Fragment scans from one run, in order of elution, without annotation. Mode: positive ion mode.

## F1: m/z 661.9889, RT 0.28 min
158.9945 = 0.11
263.9745 = 0.13
268.9188 = 0.10
296.9733 = 0.12
332.9745 = 0.10
358.0402 = 0.10
404.9993 = 0.11
406.9080 = 0.12
415.4795 = 0.10
433.9843 = 0.11
551.0572 = 0.12
659.9857 = 1.00
660.1876 = 0.12
661.9889 = 0.17

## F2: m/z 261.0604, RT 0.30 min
110.0106 = 0.19
125.0185 = 0.19
128.9837 = 0.21
146.9915 = 0.19
151.0241 = 0.18
161.0235 = 0.40
170.0279 = 0.18
170.9373 = 0.19
174.9923 = 0.21
178.9096 = 0.19
187.0064 = 0.19
200.0388 = 0.28
207.0088 = 0.19
229.0353 = 1.00

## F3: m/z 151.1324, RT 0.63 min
106.0639 = 0.06
110.9799 = 0.08
115.9544 = 0.06
118.0662 = 0.08
120.0270 = 0.05
120.0811 = 0.24
121.0846 = 0.06
128.0136 = 0.07
128.9904 = 0.07
134.0969 = 0.43
135.1034 = 1.00
136.1086 = 0.15
149.1176 = 0.06
151.1293 = 0.17

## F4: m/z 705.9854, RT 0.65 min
274.9605 = 0.12
330.9873 = 0.12
363.0243 = 0.13
472.9561 = 0.11
498.9832 = 0.12
543.2549 = 0.11
595.5115 = 0.11
602.0209 = 0.32
604.0115 = 0.12
620.3889 = 0.10
642.5577 = 0.11
644.0059 = 1.00
645.0156 = 0.35
705.9822 = 0.41

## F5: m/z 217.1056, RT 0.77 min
100.9898 = 0.11
125.9884 = 0.14
128.9834 = 0.13
165.0103 = 0.14
174.9927 = 0.12
175.9776 = 0.10
177.0087 = 0.13
177.0325 = 0.13
177.1173 = 0.13
178.9921 = 0.11
193.0030 = 0.11
215.0572 = 0.11
215.1302 = 0.09
217.1039 = 1.00

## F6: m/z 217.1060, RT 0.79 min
82.9796 = 0.12
100.9898 = 0.11
108.9632 = 0.12
140.9267 = 0.13
162.9664 = 0.10
165.9063 = 0.13
174.9889 = 0.12
175.9934 = 0.12
178.1092 = 0.09
186.0415 = 0.11
192.0503 = 0.13
193.0030 = 0.12
204.9010 = 0.09
217.1033 = 1.00

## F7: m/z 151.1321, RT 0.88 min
94.0783 = 0.08
105.0294 = 0.06
107.0732 = 0.07
110.0190 = 0.09
110.0607 = 0.04
118.0641 = 0.06
119.0674 = 0.05
120.0797 = 0.18
132.0032 = 0.36
134.0960 = 0.45
135.1030 = 1.00
136.1081 = 0.12
149.1079 = 0.07
151.1298 = 0.25

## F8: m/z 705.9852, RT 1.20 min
259.9609 = 0.11
270.9787 = 0.11
300.0989 = 0.11
330.9366 = 0.10
333.2722 = 0.11
423.4724 = 0.10
538.6169 = 0.13
571.4191 = 0.15
602.0175 = 0.16
622.0244 = 0.16
644.0088 = 1.00
645.0136 = 0.20
665.9526 = 0.09
705.9824 = 0.26

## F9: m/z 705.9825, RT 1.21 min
294.9292 = 0.10
353.9787 = 0.14
366.4144 = 0.10
453.8497 = 0.10
455.9763 = 0.09
482.9586 = 0.15
577.9551 = 0.11
593.9680 = 0.10
601.9393 = 0.10
602.0137 = 0.10
622.0195 = 0.10
641.0148 = 0.10
644.0088 = 1.00
705.9769 = 0.15

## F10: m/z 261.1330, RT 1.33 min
130.9999 = 0.11
145.9846 = 0.15
148.8965 = 0.12
154.9997 = 0.11
162.0276 = 0.12
176.9874 = 0.15
203.8709 = 0.11
211.0310 = 0.11
220.0206 = 0.10
235.0465 = 0.10
237.0002 = 0.10
244.9177 = 0.10
259.0825 = 0.10
261.1315 = 1.00

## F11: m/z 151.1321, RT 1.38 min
95.0847 = 0.07
116.9358 = 0.06
118.0662 = 0.07
119.0717 = 0.08
120.0783 = 0.09
121.0838 = 0.07
121.1481 = 0.04
132.0039 = 0.17
134.0952 = 0.28
135.1035 = 1.00
136.0507 = 0.03
136.1059 = 0.15
140.0421 = 0.08
151.1322 = 0.15

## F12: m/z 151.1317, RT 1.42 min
94.0648 = 0.12
104.0100 = 0.16
107.0500 = 0.15
113.9720 = 0.16
116.9315 = 0.14
120.0815 = 0.14
128.9904 = 0.16
134.0958 = 0.67
135.1037 = 1.00
136.1037 = 0.25
137.1113 = 0.15
139.0617 = 0.15
146.9987 = 0.16
151.1306 = 0.65

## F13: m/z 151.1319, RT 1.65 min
91.0379 = 0.11
95.0712 = 0.11
107.0809 = 0.15
110.9771 = 0.12
120.0817 = 0.09
121.0649 = 0.13
122.0930 = 0.13
134.0950 = 0.31
134.9434 = 0.11
135.0498 = 0.11
135.1042 = 1.00
136.1059 = 0.25
137.1440 = 0.10
151.1315 = 0.27

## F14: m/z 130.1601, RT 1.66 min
130.0391 = 0.14
130.1586 = 1.00
130.2865 = 0.10
130.4843 = 0.05

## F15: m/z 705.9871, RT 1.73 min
187.1043 = 0.13
226.9525 = 0.13
348.0041 = 0.16
389.8167 = 0.13
467.8025 = 0.12
563.1146 = 0.12
575.9857 = 0.12
602.0163 = 0.14
616.8348 = 0.14
644.0093 = 1.00
645.0104 = 0.54
646.0146 = 0.13
666.1426 = 0.13
690.0062 = 0.13

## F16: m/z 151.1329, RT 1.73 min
92.9486 = 0.09
110.0106 = 0.10
110.0607 = 0.09
119.0131 = 0.10
120.0798 = 0.24
128.9808 = 0.10
131.0031 = 0.11
132.0123 = 0.12
133.0084 = 0.11
134.0966 = 0.26
134.9434 = 0.09
135.1037 = 1.00
136.1071 = 0.33
151.1297 = 0.34

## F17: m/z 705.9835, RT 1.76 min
378.9388 = 0.10
395.9943 = 0.08
408.8975 = 0.09
503.5146 = 0.08
578.5295 = 0.10
580.4410 = 0.09
582.0024 = 0.09
602.0239 = 0.09
619.9775 = 0.10
644.0078 = 1.00
645.0228 = 0.21
645.9927 = 0.09
665.9502 = 0.09
705.9782 = 0.18

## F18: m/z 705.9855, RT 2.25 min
198.9735 = 0.12
236.9819 = 0.14
287.9544 = 0.11
329.9708 = 0.09
339.9652 = 0.10
346.9989 = 0.09
357.0543 = 0.09
399.9567 = 0.10
571.9570 = 0.09
602.0125 = 0.10
644.0052 = 1.00
645.0045 = 0.38
649.2800 = 0.09
705.9880 = 0.25

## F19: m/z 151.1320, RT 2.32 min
110.0941 = 0.12
111.0148 = 0.18
117.9343 = 0.14
120.0815 = 0.14
124.0192 = 0.12
131.0054 = 0.14
132.0021 = 0.34
133.0888 = 0.09
134.0976 = 0.32
135.0035 = 0.09
135.1027 = 1.00
135.1330 = 0.09
136.1053 = 0.23
151.1303 = 0.48

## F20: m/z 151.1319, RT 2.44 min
103.0563 = 0.14
106.0660 = 0.10
107.0850 = 0.13
110.9771 = 0.14
120.0787 = 0.48
131.0077 = 0.14
132.0023 = 0.45
134.0951 = 0.42
135.1034 = 1.00
136.1088 = 0.14
139.0618 = 0.12
139.9644 = 0.14
149.0059 = 0.15
151.1309 = 0.40

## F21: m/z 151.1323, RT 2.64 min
92.0700 = 0.11
106.0639 = 0.09
107.0706 = 0.10
110.9813 = 0.11
112.0047 = 0.09
115.0518 = 0.11
120.0807 = 0.15
131.9974 = 0.10
133.0061 = 0.10
134.0960 = 0.47
135.1053 = 1.00
136.1118 = 0.21
137.1103 = 0.11
151.1320 = 0.36

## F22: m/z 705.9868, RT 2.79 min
174.0609 = 0.13
311.9634 = 0.21
346.4245 = 0.17
351.9694 = 0.11
463.8552 = 0.12
495.9915 = 0.12
500.4069 = 0.13
500.9947 = 0.14
524.8955 = 0.12
602.0133 = 0.12
622.0372 = 0.14
644.0089 = 1.00
645.0209 = 0.16
646.0209 = 0.14

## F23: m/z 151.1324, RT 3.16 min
108.0758 = 0.07
110.0231 = 0.07
120.0836 = 0.07
122.0941 = 0.05
128.0204 = 0.07
128.9611 = 0.05
132.0037 = 0.12
134.0968 = 0.42
134.1447 = 0.05
135.1040 = 1.00
135.1377 = 0.07
136.1080 = 0.08
149.0228 = 0.06
151.1316 = 0.25

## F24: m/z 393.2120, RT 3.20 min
149.0220 = 1.00
180.9760 = 0.54
186.9684 = 0.51
190.0505 = 0.51
209.9196 = 0.53
247.9314 = 0.71
311.9811 = 0.51
339.0010 = 0.63
341.1847 = 0.57
349.0075 = 0.55
355.1766 = 0.55
360.0088 = 0.57
369.9930 = 0.66
384.0663 = 0.53

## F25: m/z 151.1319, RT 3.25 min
107.0789 = 0.10
118.9849 = 0.09
120.0793 = 0.15
121.0803 = 0.07
123.1012 = 0.09
132.0073 = 0.22
134.0976 = 0.34
135.1039 = 1.00
136.1051 = 0.09
136.1274 = 0.07
137.1114 = 0.09
138.0965 = 0.09
148.1205 = 0.08
151.1315 = 0.35

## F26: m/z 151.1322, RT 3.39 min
105.0375 = 0.08
107.0892 = 0.08
110.0065 = 0.06
116.0509 = 0.07
118.0684 = 0.08
120.0806 = 0.07
123.0062 = 0.06
128.0137 = 0.06
128.9815 = 0.06
131.9981 = 0.07
134.0954 = 0.32
135.1031 = 1.00
136.1064 = 0.17
151.1324 = 0.15

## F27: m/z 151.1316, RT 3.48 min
106.0660 = 0.07
110.0065 = 0.06
110.9744 = 0.06
115.0518 = 0.06
120.0810 = 0.15
122.0611 = 0.06
128.0182 = 0.05
128.9860 = 0.10
132.0027 = 0.08
134.0957 = 0.53
135.1038 = 1.00
136.1071 = 0.11
149.1225 = 0.06
151.1302 = 0.35

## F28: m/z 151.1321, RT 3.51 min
90.9772 = 0.05
106.0660 = 0.07
118.9871 = 0.05
120.0806 = 0.09
120.1557 = 0.03
128.9611 = 0.05
128.9770 = 0.03
132.0058 = 0.12
134.0972 = 0.39
135.1038 = 1.00
136.1061 = 0.08
148.9767 = 0.04
149.0229 = 0.05
151.1301 = 0.12

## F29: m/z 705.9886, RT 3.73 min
139.0102 = 0.12
184.9898 = 0.12
289.9538 = 0.12
311.1626 = 0.15
350.0121 = 0.13
455.9943 = 0.12
495.9429 = 0.13
513.5046 = 0.16
577.0995 = 0.16
603.0341 = 0.14
644.0067 = 1.00
645.0128 = 0.35
646.0213 = 0.22
705.9824 = 0.19

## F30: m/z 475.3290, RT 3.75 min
196.9994 = 0.11
216.0946 = 0.13
231.9448 = 0.11
276.9841 = 0.12
328.9992 = 0.11
346.9027 = 0.13
357.9914 = 0.19
366.9560 = 0.11
391.2250 = 0.11
404.0749 = 0.11
413.2678 = 0.11
442.1110 = 0.12
458.9011 = 0.11
475.3235 = 1.00

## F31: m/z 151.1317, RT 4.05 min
104.0527 = 0.04
107.0711 = 0.05
108.0801 = 0.04
109.0401 = 0.04
110.9751 = 0.05
111.9774 = 0.04
120.0833 = 0.09
130.9577 = 0.04
132.0035 = 0.09
134.0968 = 0.30
135.1040 = 1.00
136.1085 = 0.16
149.0205 = 0.04
151.1297 = 0.25

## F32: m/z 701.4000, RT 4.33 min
288.0524 = 0.14
331.9549 = 0.14
359.2426 = 0.14
369.4152 = 0.14
384.9364 = 0.11
399.9886 = 0.12
439.9584 = 0.12
459.2506 = 0.11
531.8491 = 0.10
562.4069 = 0.11
572.5809 = 0.12
619.1259 = 0.13
643.8452 = 0.12
644.0065 = 1.00

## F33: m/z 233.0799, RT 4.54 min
114.9644 = 0.08
125.0965 = 0.10
130.9995 = 0.14
134.9551 = 0.10
142.9731 = 0.09
149.0108 = 0.07
169.1158 = 0.10
171.0989 = 0.07
193.0363 = 0.10
196.9352 = 0.11
205.9394 = 0.08
212.0087 = 0.10
215.1269 = 0.31
233.0765 = 1.00

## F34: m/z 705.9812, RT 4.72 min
275.9651 = 0.14
387.2048 = 0.13
411.9380 = 0.15
427.9240 = 0.12
437.9157 = 0.14
447.9301 = 0.14
510.3845 = 0.14
511.0501 = 0.13
539.9904 = 0.16
573.9727 = 0.14
616.8358 = 0.13
644.0083 = 1.00
645.0077 = 0.17
646.0211 = 0.14

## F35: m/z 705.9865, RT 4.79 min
248.0017 = 0.13
393.0340 = 0.13
394.9261 = 0.12
472.0179 = 0.13
483.9832 = 0.13
505.0211 = 0.12
517.4630 = 0.14
531.4684 = 0.13
592.5629 = 0.12
621.9993 = 0.16
622.0300 = 0.13
644.0062 = 1.00
645.0136 = 0.13
703.7518 = 0.12

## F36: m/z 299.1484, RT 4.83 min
165.9833 = 0.13
169.1572 = 0.12
177.1598 = 0.14
180.0749 = 0.16
192.9644 = 0.16
198.1015 = 0.14
236.0150 = 0.12
254.1097 = 0.14
257.2451 = 0.12
260.0768 = 0.14
265.2600 = 0.15
274.9443 = 0.12
297.2308 = 0.12
299.1467 = 1.00

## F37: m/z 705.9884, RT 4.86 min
168.9398 = 0.13
184.0680 = 0.17
272.9613 = 0.13
417.0146 = 0.13
450.4775 = 0.12
476.9338 = 0.15
514.0461 = 0.13
520.9866 = 0.12
557.4247 = 0.14
599.9788 = 0.13
624.9036 = 0.12
628.9149 = 0.12
644.0074 = 1.00
645.0193 = 0.22

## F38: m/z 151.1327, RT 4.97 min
91.0589 = 0.05
108.0780 = 0.05
111.9690 = 0.04
120.0808 = 0.17
121.0827 = 0.06
128.9891 = 0.06
131.0351 = 0.05
133.0958 = 0.06
134.0958 = 0.52
135.1042 = 1.00
136.1075 = 0.17
137.1115 = 0.05
137.9072 = 0.06
151.1325 = 0.21

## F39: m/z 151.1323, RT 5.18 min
93.0696 = 0.04
96.0772 = 0.04
97.9925 = 0.04
106.0661 = 0.04
110.9730 = 0.05
120.0809 = 0.19
132.0054 = 0.04
132.0829 = 0.04
134.0952 = 0.39
135.0175 = 0.04
135.1045 = 1.00
136.1058 = 0.19
138.0920 = 0.04
151.1313 = 0.15

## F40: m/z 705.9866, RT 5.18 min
198.0035 = 0.12
257.0080 = 0.12
269.0790 = 0.15
346.9910 = 0.13
453.4817 = 0.14
499.4151 = 0.13
541.9343 = 0.11
546.3958 = 0.12
547.0146 = 0.11
595.9155 = 0.13
644.0092 = 1.00
645.0023 = 0.18
645.0480 = 0.20
705.9865 = 0.15

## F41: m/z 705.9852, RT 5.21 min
184.0680 = 0.13
310.9908 = 0.13
387.8942 = 0.11
440.9695 = 0.15
459.0035 = 0.14
459.9207 = 0.15
494.9863 = 0.11
540.0087 = 0.11
552.4133 = 0.11
558.8118 = 0.11
559.4048 = 0.13
637.9810 = 0.12
644.0076 = 1.00
645.0150 = 0.13

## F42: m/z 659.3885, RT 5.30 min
144.0746 = 0.75
341.9757 = 0.59
384.4527 = 0.77
393.2393 = 0.60
423.7925 = 0.53
426.8502 = 0.52
449.9330 = 0.72
475.2665 = 0.59
483.9440 = 0.67
510.0024 = 0.51
555.0500 = 0.52
617.1967 = 0.60
641.0411 = 1.00
651.0009 = 0.51

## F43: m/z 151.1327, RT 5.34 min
110.0075 = 0.04
118.0664 = 0.04
119.0437 = 0.04
119.9792 = 0.05
120.0809 = 0.17
121.0848 = 0.05
122.0962 = 0.04
132.0046 = 0.05
134.0963 = 0.28
135.1042 = 1.00
136.1079 = 0.07
137.1138 = 0.04
149.0692 = 0.04
151.1322 = 0.31

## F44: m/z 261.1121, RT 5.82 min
101.9531 = 0.10
131.0466 = 0.08
140.9930 = 0.07
145.1012 = 0.11
156.9984 = 0.11
162.9259 = 0.11
179.9655 = 0.08
197.0972 = 0.08
206.9259 = 0.10
207.9808 = 0.11
230.1601 = 0.11
245.8627 = 0.10
254.9574 = 0.07
261.1092 = 1.00

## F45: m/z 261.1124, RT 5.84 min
100.9879 = 1.00
103.0563 = 0.79
107.0460 = 0.65
150.9362 = 0.67
153.0290 = 0.58
164.9440 = 0.51
168.9916 = 0.57
171.0390 = 0.71
184.9412 = 0.62
205.1947 = 0.45
215.0895 = 0.54
227.0068 = 0.50
229.0925 = 0.50
241.0465 = 0.49

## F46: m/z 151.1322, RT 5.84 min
91.0589 = 0.06
93.0677 = 0.06
94.0687 = 0.05
110.9730 = 0.06
115.0519 = 0.06
120.0805 = 0.18
121.0825 = 0.08
128.9861 = 0.05
132.0021 = 0.10
134.0966 = 0.42
135.1033 = 1.00
136.1078 = 0.31
148.1084 = 0.06
151.1293 = 0.25

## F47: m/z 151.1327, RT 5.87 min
93.0696 = 0.05
107.0707 = 0.05
108.0759 = 0.06
110.0086 = 0.05
110.9751 = 0.06
120.0796 = 0.11
128.0182 = 0.04
131.0511 = 0.05
134.0966 = 0.31
135.1038 = 1.00
136.1073 = 0.17
137.1075 = 0.05
148.1133 = 0.06
151.1308 = 0.60

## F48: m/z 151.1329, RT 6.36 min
106.0632 = 0.04
109.9816 = 0.04
110.9731 = 0.04
120.0810 = 0.07
130.9828 = 0.03
133.0063 = 0.03
134.0969 = 0.38
135.0037 = 0.04
135.1040 = 1.00
136.1069 = 0.13
137.1107 = 0.05
139.9882 = 0.03
146.9965 = 0.03
151.1321 = 0.25

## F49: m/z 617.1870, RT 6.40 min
161.0743 = 0.77
164.9594 = 0.61
255.2118 = 0.65
265.1758 = 0.65
315.9662 = 0.67
386.9816 = 0.57
393.9501 = 0.63
409.4778 = 0.57
477.9734 = 0.61
503.3992 = 0.61
520.5009 = 0.64
523.0330 = 0.63
540.0049 = 1.00
617.1917 = 0.59

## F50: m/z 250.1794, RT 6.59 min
108.0077 = 0.19
142.9588 = 0.19
146.0762 = 0.15
152.9503 = 0.10
166.9411 = 0.15
179.9761 = 0.12
183.0192 = 0.17
188.0203 = 0.10
190.9434 = 0.16
191.0259 = 0.13
215.9923 = 0.16
216.9234 = 0.11
228.9992 = 0.16
250.1775 = 1.00

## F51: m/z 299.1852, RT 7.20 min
107.9643 = 0.11
149.1276 = 0.13
151.1418 = 0.12
158.9321 = 0.13
218.9714 = 0.12
235.0958 = 0.15
239.2364 = 0.10
256.9763 = 0.11
257.0082 = 0.12
257.2466 = 0.20
258.2508 = 0.12
269.0955 = 0.10
281.1368 = 0.12
299.1822 = 1.00

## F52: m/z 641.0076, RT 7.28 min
246.0346 = 0.66
276.9679 = 0.55
458.1516 = 0.58
512.9147 = 0.57
528.5184 = 0.52
558.9158 = 0.55
572.8722 = 0.60
597.9338 = 0.53
602.0256 = 0.52
615.9369 = 0.61
619.9590 = 0.60
622.0209 = 1.00
639.2942 = 0.53
641.0023 = 0.70

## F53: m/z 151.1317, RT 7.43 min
94.0650 = 0.06
106.0648 = 0.04
107.0687 = 0.04
118.0643 = 0.02
119.0720 = 0.02
120.0801 = 0.11
122.0955 = 0.02
132.0044 = 0.03
134.0970 = 0.29
135.1040 = 1.00
136.1063 = 0.21
137.1134 = 0.02
148.1098 = 0.04
151.1319 = 0.20

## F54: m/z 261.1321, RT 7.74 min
128.8936 = 0.10
144.0796 = 0.09
178.0034 = 0.12
184.9901 = 0.10
190.9161 = 0.09
194.8880 = 0.10
203.0397 = 0.13
216.1184 = 0.09
219.1158 = 0.08
220.0271 = 0.16
222.1830 = 0.18
222.9801 = 0.10
254.9546 = 0.15
261.1301 = 1.00

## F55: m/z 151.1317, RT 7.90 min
93.0659 = 0.03
118.0773 = 0.02
119.0720 = 0.02
120.0811 = 0.11
121.0301 = 0.02
122.0965 = 0.03
132.0030 = 0.05
134.0962 = 0.25
134.1311 = 0.03
135.1040 = 1.00
136.1074 = 0.17
140.1013 = 0.03
149.0697 = 0.03
151.1309 = 0.26

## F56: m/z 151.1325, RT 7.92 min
103.0564 = 0.02
106.0685 = 0.02
107.0783 = 0.02
118.0622 = 0.02
120.0805 = 0.11
121.0893 = 0.03
134.0955 = 0.34
134.9507 = 0.02
135.1045 = 1.00
136.1077 = 0.15
137.1163 = 0.02
139.1653 = 0.02
151.1318 = 0.25

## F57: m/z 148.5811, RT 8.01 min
62.9078 = 0.03
110.9752 = 0.03
115.9353 = 0.03
119.0698 = 0.03
120.0817 = 0.16
124.0151 = 0.06
127.0430 = 0.03
128.9523 = 0.03
132.0076 = 0.03
134.0758 = 0.04
134.0959 = 0.44
135.1047 = 1.00
135.1325 = 0.06
136.1088 = 0.08

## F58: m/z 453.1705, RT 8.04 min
135.0801 = 0.08
163.1039 = 0.08
242.9601 = 0.08
273.9489 = 0.08
280.0254 = 0.09
283.1090 = 0.10
327.9644 = 0.09
352.9490 = 0.08
372.8817 = 0.08
397.3389 = 0.08
399.7465 = 0.11
421.4812 = 0.08
451.4036 = 0.10
453.1658 = 1.00

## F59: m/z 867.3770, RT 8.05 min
270.9760 = 0.10
294.0658 = 0.13
312.8997 = 0.11
374.9791 = 0.13
435.0305 = 0.11
453.1677 = 1.00
454.1657 = 0.20
455.1792 = 0.10
583.7457 = 0.10
606.9658 = 0.12
622.4143 = 0.13
638.9672 = 0.10
713.2812 = 0.13
754.7731 = 0.10

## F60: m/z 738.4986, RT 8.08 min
238.1389 = 0.14
314.9450 = 0.12
436.3725 = 0.14
436.9089 = 0.13
437.1935 = 1.00
438.1959 = 0.22
439.2005 = 0.13
489.8950 = 0.13
535.4084 = 0.15
536.8369 = 0.13
595.4645 = 0.13
616.9946 = 0.12
626.0443 = 0.15
644.0148 = 0.47

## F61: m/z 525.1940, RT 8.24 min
138.1279 = 0.04
139.1350 = 0.26
140.1423 = 0.14
172.1144 = 0.05
173.1265 = 0.04
179.1337 = 0.04
210.0930 = 0.04
274.0891 = 1.00
275.0918 = 0.23
276.0865 = 0.08
405.9099 = 0.04
431.9148 = 0.04
457.9431 = 0.04
523.2951 = 0.04

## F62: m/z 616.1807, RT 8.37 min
218.0683 = 0.15
289.9475 = 0.14
337.1068 = 0.16
414.3898 = 0.16
493.3854 = 0.16
509.0146 = 0.16
534.5245 = 0.16
556.1670 = 0.15
557.1581 = 0.57
559.1699 = 0.15
560.2672 = 0.13
567.9861 = 0.14
576.3167 = 0.16
616.1785 = 1.00

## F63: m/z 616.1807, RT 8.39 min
135.0025 = 0.13
155.0942 = 0.11
240.0096 = 0.11
337.1063 = 0.27
432.9367 = 0.12
475.9872 = 0.11
486.0216 = 0.12
535.3989 = 0.12
555.1628 = 0.12
557.1613 = 0.66
557.3172 = 0.14
558.1652 = 0.54
559.1793 = 0.14
616.1772 = 1.00

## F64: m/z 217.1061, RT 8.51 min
97.9886 = 0.10
100.0104 = 0.09
114.9645 = 0.09
131.9504 = 0.09
133.0500 = 0.11
146.0907 = 0.09
172.9759 = 0.10
174.9893 = 0.11
177.0223 = 0.11
178.9978 = 0.12
195.0492 = 0.13
204.0562 = 0.13
215.1227 = 0.12
217.1030 = 1.00

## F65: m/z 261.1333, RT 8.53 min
100.9880 = 0.10
119.0460 = 0.10
131.0034 = 0.11
134.0091 = 0.09
147.9707 = 0.11
198.9374 = 0.10
203.1366 = 0.12
210.9102 = 0.10
222.1824 = 0.23
224.9757 = 0.12
227.0491 = 0.10
258.2734 = 0.09
259.1649 = 0.31
261.1301 = 1.00

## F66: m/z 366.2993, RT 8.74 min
135.0038 = 0.08
145.0966 = 0.07
174.8893 = 0.10
199.9098 = 0.08
247.0033 = 0.09
280.8900 = 0.08
284.9975 = 0.08
292.9067 = 0.11
309.9391 = 0.13
321.1346 = 0.07
332.2638 = 0.09
346.9032 = 0.11
364.2862 = 0.08
366.2982 = 1.00

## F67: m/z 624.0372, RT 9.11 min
291.9405 = 0.02
329.9575 = 0.02
331.9524 = 0.02
351.9614 = 0.02
393.9702 = 0.05
413.9749 = 0.03
415.9717 = 0.02
455.9861 = 0.05
475.9931 = 0.05
477.9907 = 0.06
540.0057 = 0.12
558.0140 = 0.05
622.0291 = 1.00
624.0354 = 0.04

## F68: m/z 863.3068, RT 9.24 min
138.0103 = 0.08
226.9621 = 0.10
242.2814 = 0.40
352.0747 = 0.07
462.9265 = 0.08
477.9781 = 0.09
539.9902 = 0.07
564.0421 = 0.07
622.0270 = 1.00
623.0287 = 0.15
668.7664 = 0.07
700.5662 = 0.09
743.3621 = 0.08
766.7451 = 0.07

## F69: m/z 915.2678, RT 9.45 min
294.2408 = 1.00
295.2438 = 0.12
424.9941 = 0.03
426.9164 = 0.03
456.3091 = 0.03
644.0081 = 0.19
645.0240 = 0.06
716.9375 = 0.03
762.5571 = 0.04
801.1741 = 0.03
805.1390 = 0.03
830.1605 = 0.03
837.4876 = 0.03
876.7968 = 0.03

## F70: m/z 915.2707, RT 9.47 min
175.0472 = 0.07
294.2399 = 1.00
294.3055 = 0.06
295.2412 = 0.16
331.0061 = 0.07
454.8350 = 0.04
524.2903 = 0.05
644.0081 = 0.17
691.7497 = 0.06
710.8065 = 0.05
795.7472 = 0.04
802.3686 = 0.04
845.9288 = 0.05
889.0375 = 0.05

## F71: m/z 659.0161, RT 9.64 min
131.0673 = 0.65
147.0836 = 0.60
291.2336 = 0.51
292.2295 = 0.51
365.1406 = 0.78
451.2560 = 0.68
496.8665 = 0.49
591.1650 = 0.57
614.6590 = 0.50
616.1689 = 0.59
617.3856 = 0.50
648.8254 = 0.53
651.5251 = 0.56
659.0110 = 1.00

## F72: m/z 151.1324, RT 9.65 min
106.0654 = 0.03
107.0767 = 0.02
119.0740 = 0.03
120.0811 = 0.12
121.0858 = 0.02
122.0948 = 0.02
134.0964 = 0.37
135.1044 = 1.00
136.1072 = 0.17
148.1107 = 0.02
151.1311 = 0.22

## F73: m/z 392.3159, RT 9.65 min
124.0173 = 0.16
198.9684 = 0.14
253.9072 = 0.16
285.9527 = 0.14
312.9247 = 0.17
327.9864 = 0.17
340.0028 = 0.14
346.9554 = 0.17
350.1879 = 0.22
355.7215 = 0.15
360.0172 = 0.13
377.2489 = 0.13
388.0361 = 0.14
392.3146 = 1.00

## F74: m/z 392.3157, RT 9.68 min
149.0256 = 0.10
180.9603 = 0.11
248.0993 = 0.10
257.9760 = 0.14
307.2054 = 0.13
313.9992 = 0.12
326.0572 = 0.13
330.9918 = 0.11
349.0000 = 0.10
353.2969 = 0.15
370.2043 = 0.10
390.2422 = 0.11
390.2973 = 0.11
392.3130 = 1.00

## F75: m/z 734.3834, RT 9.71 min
166.0629 = 0.16
184.0750 = 0.35
260.0706 = 0.16
310.3105 = 0.14
392.3159 = 0.20
393.3216 = 0.16
394.3276 = 1.00
395.3305 = 0.22
592.5539 = 0.21
644.0085 = 0.45
691.4042 = 0.16
692.2784 = 0.15
732.5953 = 0.17
734.3772 = 0.33

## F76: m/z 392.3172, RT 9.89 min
95.0831 = 0.07
239.0889 = 0.10
247.9301 = 0.08
253.9388 = 0.07
324.9298 = 0.07
339.9918 = 0.07
347.3521 = 0.08
348.9955 = 0.08
358.0092 = 0.08
360.9542 = 0.10
362.9381 = 0.07
385.3318 = 0.07
390.2940 = 0.18
392.3123 = 1.00

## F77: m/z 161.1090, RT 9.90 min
92.9623 = 0.13
101.9485 = 0.11
104.0482 = 0.21
105.0557 = 0.11
107.0606 = 0.11
114.9667 = 0.12
119.0699 = 0.23
126.9690 = 0.11
129.0631 = 0.11
145.0779 = 0.32
146.0839 = 1.00
147.0904 = 0.29
148.1107 = 0.15
161.1057 = 0.13

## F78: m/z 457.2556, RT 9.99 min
122.0548 = 0.10
129.1038 = 0.11
136.0756 = 0.11
150.0920 = 0.12
164.1120 = 0.10
164.9800 = 0.12
201.9947 = 0.11
221.1728 = 0.11
222.1815 = 0.11
236.1574 = 0.19
285.1361 = 0.14
354.8961 = 0.09
447.0929 = 0.10
457.2523 = 1.00

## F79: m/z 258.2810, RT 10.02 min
158.9284 = 0.25
164.9442 = 0.11
183.0060 = 0.15
200.9297 = 0.25
205.1095 = 0.22
217.0351 = 0.19
219.1159 = 0.15
240.1085 = 0.23
241.2756 = 0.18
256.0680 = 0.20
258.2773 = 1.00

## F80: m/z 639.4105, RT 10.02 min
232.9101 = 0.06
246.1096 = 0.06
248.9966 = 0.06
307.2124 = 0.06
311.3142 = 0.06
352.8781 = 0.07
359.1188 = 0.06
365.3077 = 0.07
382.9056 = 0.06
522.7833 = 0.08
579.9296 = 0.06
601.8776 = 0.07
630.8588 = 0.05
639.4045 = 1.00

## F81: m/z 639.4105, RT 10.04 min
135.0061 = 0.07
178.0007 = 0.07
218.9244 = 0.07
226.9381 = 0.06
301.0761 = 0.05
316.0231 = 0.05
327.2285 = 0.17
328.2275 = 0.07
426.8136 = 0.06
508.9652 = 0.06
531.3453 = 0.06
553.2821 = 0.10
565.0162 = 0.06
639.4081 = 1.00

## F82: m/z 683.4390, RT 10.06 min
288.1509 = 0.04
328.2358 = 0.04
380.3518 = 0.03
424.8178 = 0.03
434.9103 = 0.03
531.8363 = 0.04
589.8637 = 0.03
590.9130 = 0.03
622.0198 = 0.03
630.3540 = 0.03
635.3154 = 0.04
660.3834 = 0.04
662.9994 = 0.04
683.4345 = 1.00

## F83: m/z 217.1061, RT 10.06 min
91.0514 = 0.11
124.0416 = 0.10
131.0080 = 0.08
134.9969 = 0.08
149.0159 = 0.08
170.0023 = 0.08
175.0762 = 0.10
182.1482 = 0.08
187.1211 = 0.08
189.1329 = 0.08
217.1045 = 1.00

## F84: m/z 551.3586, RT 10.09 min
155.0621 = 0.06
199.0947 = 0.11
215.0869 = 0.05
227.1361 = 0.06
232.0877 = 0.05
271.1531 = 0.05
287.1438 = 0.09
288.9149 = 0.05
303.1516 = 0.06
370.9169 = 0.05
425.2181 = 0.05
517.4910 = 0.05
549.8397 = 0.05
551.3544 = 1.00

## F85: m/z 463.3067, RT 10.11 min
127.0363 = 0.11
136.1184 = 0.09
156.0749 = 0.08
199.0947 = 0.12
215.0859 = 0.16
216.0951 = 0.10
287.0845 = 0.08
337.1721 = 0.09
398.8878 = 0.10
417.7838 = 0.08
421.1097 = 0.08
422.3236 = 0.09
439.8634 = 0.09
463.3026 = 1.00

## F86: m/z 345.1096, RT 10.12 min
112.9188 = 0.11
163.0735 = 0.13
166.0811 = 0.10
181.1344 = 0.11
183.1730 = 0.14
211.0346 = 0.14
225.0265 = 0.11
283.1561 = 0.10
297.2485 = 0.14
301.9713 = 0.10
312.7345 = 0.10
343.2303 = 0.12
343.3760 = 0.12
345.1066 = 1.00

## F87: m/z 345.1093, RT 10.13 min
105.0378 = 0.09
117.0696 = 0.04
156.1386 = 0.25
157.1376 = 0.05
164.0763 = 0.05
165.0490 = 0.05
190.0235 = 0.04
204.1131 = 0.04
254.9642 = 0.04
260.9220 = 0.04
284.1617 = 0.05
342.3664 = 0.04
343.2225 = 0.04
345.1071 = 1.00

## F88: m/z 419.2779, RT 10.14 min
127.0475 = 0.06
135.0108 = 0.07
142.0610 = 0.08
188.0097 = 0.11
222.0095 = 0.07
288.9184 = 0.07
293.1725 = 0.08
352.1383 = 0.09
359.1905 = 0.07
359.2169 = 0.08
360.3607 = 0.06
386.8960 = 0.07
394.8438 = 0.07
419.2778 = 1.00

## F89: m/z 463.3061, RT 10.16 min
111.0402 = 0.05
112.0428 = 0.06
124.9988 = 0.06
171.0835 = 0.06
186.0892 = 0.08
199.0941 = 0.05
215.0915 = 0.06
327.1973 = 0.05
377.1953 = 0.06
392.2300 = 0.05
397.2278 = 0.06
403.7395 = 0.04
443.0411 = 0.05
463.3012 = 1.00

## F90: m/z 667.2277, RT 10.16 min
133.0891 = 0.07
156.1363 = 0.12
345.1047 = 1.00
345.2150 = 0.06
346.1105 = 0.21
346.2721 = 0.06
347.1029 = 0.17
371.1889 = 0.07
418.9559 = 0.06
447.9094 = 0.06
494.3185 = 0.06
529.0723 = 0.08
578.3011 = 0.06
609.9014 = 0.06

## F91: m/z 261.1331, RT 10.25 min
73.0972 = 0.10
184.9523 = 0.10
194.9354 = 0.12
199.9549 = 0.07
203.1334 = 0.12
221.1474 = 0.10
223.1794 = 0.11
225.9200 = 0.11
226.8963 = 0.08
243.1805 = 0.13
258.2851 = 0.17
258.9615 = 0.07
259.2816 = 0.11
261.1292 = 1.00

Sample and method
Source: Streptococcus parasanguinis
Acquired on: maXis
This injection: material: biofilm extract
Title: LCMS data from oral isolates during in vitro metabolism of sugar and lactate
